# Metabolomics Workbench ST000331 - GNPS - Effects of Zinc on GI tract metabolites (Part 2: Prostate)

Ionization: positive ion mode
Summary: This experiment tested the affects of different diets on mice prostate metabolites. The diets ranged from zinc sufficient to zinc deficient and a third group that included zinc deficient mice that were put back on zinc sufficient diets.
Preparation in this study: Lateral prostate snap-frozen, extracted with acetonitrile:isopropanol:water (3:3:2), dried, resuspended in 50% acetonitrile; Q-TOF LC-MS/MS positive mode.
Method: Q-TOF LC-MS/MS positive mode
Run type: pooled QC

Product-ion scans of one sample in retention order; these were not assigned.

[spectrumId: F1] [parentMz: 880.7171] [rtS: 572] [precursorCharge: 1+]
m/z, Rel. Int. %
69.0725, 26
107.0872, 19
109.0981, 54
123.1146, 46
197.0778, 100
205.1981, 24
218.1276, 36
251.1300, 22
275.1352, 34
301.1706, 26

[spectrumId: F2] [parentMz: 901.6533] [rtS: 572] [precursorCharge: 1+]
m/z, Rel. Int. %
128.8389, 10
342.0352, 11
370.3551, 10
437.5202, 10
500.5127, 12
600.1841, 11
688.1087, 20
719.5839, 11
891.7054, 11
901.6618, 100

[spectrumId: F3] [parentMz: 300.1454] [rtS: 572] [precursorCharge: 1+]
m/z, Rel. Int. %
82.0630, 15
90.9640, 25
92.0504, 8
93.0554, 60
93.1036, 10
106.0660, 100
106.1236, 6
136.9996, 11
147.0218, 8
147.0518, 7

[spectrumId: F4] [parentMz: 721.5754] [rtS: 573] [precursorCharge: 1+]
m/z, Rel. Int. %
49.0022, 10
59.0836, 10
80.9487, 7
268.8326, 7
331.6928, 5
369.4407, 6
397.2696, 45
446.1177, 7
557.4065, 5
721.5731, 100

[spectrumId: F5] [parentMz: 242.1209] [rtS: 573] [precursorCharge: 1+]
m/z, Rel. Int. %
67.0553, 19
79.0507, 35
80.0528, 40
92.0460, 40
93.0566, 50
106.0631, 100
106.0902, 28
144.1304, 19
178.0887, 13
225.0870, 21

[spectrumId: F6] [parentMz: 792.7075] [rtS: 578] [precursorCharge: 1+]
m/z, Rel. Int. %
85.0938, 19
130.0942, 38
257.0508, 39
483.3917, 24
493.4063, 37
519.4481, 50
521.4547, 100
522.4475, 32
547.4902, 24
575.5061, 26

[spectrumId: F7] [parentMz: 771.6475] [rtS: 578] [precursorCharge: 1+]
m/z, Rel. Int. %
252.7375, 14
324.0997, 13
333.7044, 11
337.9149, 10
404.6568, 11
497.5738, 11
531.7639, 18
537.8612, 11
648.9985, 10
771.6543, 100

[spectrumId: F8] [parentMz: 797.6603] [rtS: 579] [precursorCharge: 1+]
m/z, Rel. Int. %
81.0687, 35
208.1353, 11
517.4229, 10
541.4283, 14
569.4753, 9
587.6992, 9
631.3138, 8
724.3536, 10
780.5254, 12
797.6583, 100

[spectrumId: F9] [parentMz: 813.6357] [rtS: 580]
m/z, Rel. Int. %
184.0853, 12
289.9046, 21
303.7192, 12
341.7700, 13
425.4859, 12
531.7898, 13
684.6838, 14
718.9355, 12
724.8619, 12
813.6308, 100

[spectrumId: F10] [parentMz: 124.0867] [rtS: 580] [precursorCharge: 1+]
m/z, Rel. Int. %
42.0350, 100
43.0291, 55
50.0209, 20
54.9317, 11
57.0790, 10
80.0465, 29
80.9900, 11
96.8562, 11
124.0852, 88

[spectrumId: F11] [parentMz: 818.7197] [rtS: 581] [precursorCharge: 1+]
m/z, Rel. Int. %
93.0660, 21
161.1405, 17
229.1670, 13
519.4357, 21
521.4565, 100
547.4745, 82
573.4834, 59
575.5313, 12
601.5273, 32
801.6934, 19

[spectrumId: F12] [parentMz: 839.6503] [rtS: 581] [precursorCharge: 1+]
m/z, Rel. Int. %
46.8982, 6
66.9166, 7
80.9320, 6
137.9500, 5
422.3019, 6
429.7743, 5
457.0797, 6
588.8665, 6
590.8475, 5
839.6487, 100

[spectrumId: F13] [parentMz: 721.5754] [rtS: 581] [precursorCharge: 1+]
m/z, Rel. Int. %
59.0629, 15
109.9506, 10
163.1389, 11
396.2595, 16
397.2682, 77
432.8641, 10
498.3810, 10
665.8165, 9
666.6467, 9
721.5667, 100

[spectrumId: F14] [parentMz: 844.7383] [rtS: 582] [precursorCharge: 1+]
m/z, Rel. Int. %
67.0591, 12
263.2368, 17
311.2530, 14
545.4511, 28
547.4763, 54
553.7236, 10
573.4833, 100
573.5982, 8
574.5004, 12
601.5186, 14

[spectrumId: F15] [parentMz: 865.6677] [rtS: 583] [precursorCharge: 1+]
m/z, Rel. Int. %
59.0627, 26
207.1704, 10
218.9648, 4
291.1463, 4
371.0436, 5
419.8947, 4
452.1953, 7
652.0635, 19
855.1407, 5
865.6680, 100

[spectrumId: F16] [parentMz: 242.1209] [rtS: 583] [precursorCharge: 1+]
m/z, Rel. Int. %
66.0558, 6
77.0342, 7
78.0340, 11
93.0541, 6
106.0664, 100
150.0318, 19
168.0773, 9
191.8366, 5
231.0617, 5

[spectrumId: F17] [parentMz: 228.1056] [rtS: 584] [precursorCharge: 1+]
m/z, Rel. Int. %
63.0274, 5
87.0872, 6
93.0611, 22
102.9124, 5
106.0644, 100
120.0644, 5
132.0215, 7
150.0473, 15
157.0936, 5
186.0750, 7

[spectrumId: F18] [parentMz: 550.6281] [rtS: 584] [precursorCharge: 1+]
m/z, Rel. Int. %
45.0442, 11
47.0703, 6
98.0302, 5
195.0241, 7
210.9143, 6
412.4478, 5
420.6630, 5
521.3647, 5
523.0706, 5
550.6245, 100

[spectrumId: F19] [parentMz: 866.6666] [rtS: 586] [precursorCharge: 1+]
m/z, Rel. Int. %
59.0621, 7
68.9726, 4
194.9603, 4
215.8396, 5
409.1880, 4
418.7979, 10
558.2804, 5
618.5845, 4
822.1703, 9
866.6719, 100

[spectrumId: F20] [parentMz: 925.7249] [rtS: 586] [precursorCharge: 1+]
m/z, Rel. Int. %
100.1082, 28
207.1609, 10
624.4716, 8
669.4403, 9
674.8575, 15
729.6351, 15
741.4150, 10
767.4443, 9
800.0721, 14
925.7356, 100

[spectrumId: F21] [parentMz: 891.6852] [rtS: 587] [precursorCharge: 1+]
m/z, Rel. Int. %
59.0665, 5
89.8966, 2
261.0065, 2
268.9165, 2
481.4724, 2
528.6683, 4
656.2929, 3
673.0401, 3
887.7545, 3
891.6768, 100

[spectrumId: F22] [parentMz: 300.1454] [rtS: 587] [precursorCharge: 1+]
m/z, Rel. Int. %
78.0328, 42
89.0684, 15
90.9618, 48
91.0588, 24
106.0647, 100
106.1067, 20
107.0640, 28
114.0832, 14
180.0271, 30
300.1476, 57

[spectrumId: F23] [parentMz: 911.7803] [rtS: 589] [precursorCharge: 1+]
m/z, Rel. Int. %
59.0624, 100
60.0857, 10
69.9782, 4
102.8476, 7
145.0913, 5
213.2567, 6
370.3034, 6
564.8349, 5
705.5655, 7
817.9108, 7

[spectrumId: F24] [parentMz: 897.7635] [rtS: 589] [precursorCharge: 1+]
m/z, Rel. Int. %
45.0453, 100
79.0566, 66
184.0814, 66
284.7614, 29
320.7959, 18
574.4872, 23
598.3128, 18
598.4830, 33
600.4998, 100
880.7310, 43

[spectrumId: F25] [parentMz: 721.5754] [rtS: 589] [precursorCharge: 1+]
m/z, Rel. Int. %
59.0592, 25
59.0873, 6
368.7261, 7
397.2740, 32
399.0768, 11
422.9427, 7
462.8992, 10
463.6942, 12
598.0031, 7
721.5775, 100

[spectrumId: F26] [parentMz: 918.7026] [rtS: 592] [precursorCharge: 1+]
m/z, Rel. Int. %
216.2178, 3
477.3845, 3
501.7004, 3
573.7806, 2
598.6373, 3
705.0219, 2
807.9895, 4
865.7174, 4
911.8237, 2
918.7023, 100

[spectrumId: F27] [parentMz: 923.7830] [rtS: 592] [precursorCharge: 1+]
m/z, Rel. Int. %
45.0460, 100
235.1759, 5
347.0037, 4
348.1388, 5
375.8166, 5
428.1540, 12
620.5746, 8
694.6864, 5
858.1667, 4
923.7742, 13

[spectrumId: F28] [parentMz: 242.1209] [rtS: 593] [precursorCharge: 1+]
m/z, Rel. Int. %
65.0416, 11
80.0569, 5
106.0657, 100
106.1109, 5
146.9805, 4
180.1958, 4

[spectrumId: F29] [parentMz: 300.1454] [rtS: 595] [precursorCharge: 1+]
m/z, Rel. Int. %
41.9533, 6
45.0326, 18
67.0549, 15
91.9013, 13
93.0512, 34
106.0672, 100
106.1306, 8
186.0569, 9
226.0759, 10
250.8523, 7

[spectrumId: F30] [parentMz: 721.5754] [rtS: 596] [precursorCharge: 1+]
m/z, Rel. Int. %
59.0611, 45
59.0757, 16
159.1279, 16
172.8951, 9
276.2427, 8
397.2715, 47
531.6273, 9
560.7498, 11
609.1248, 11
721.5728, 100
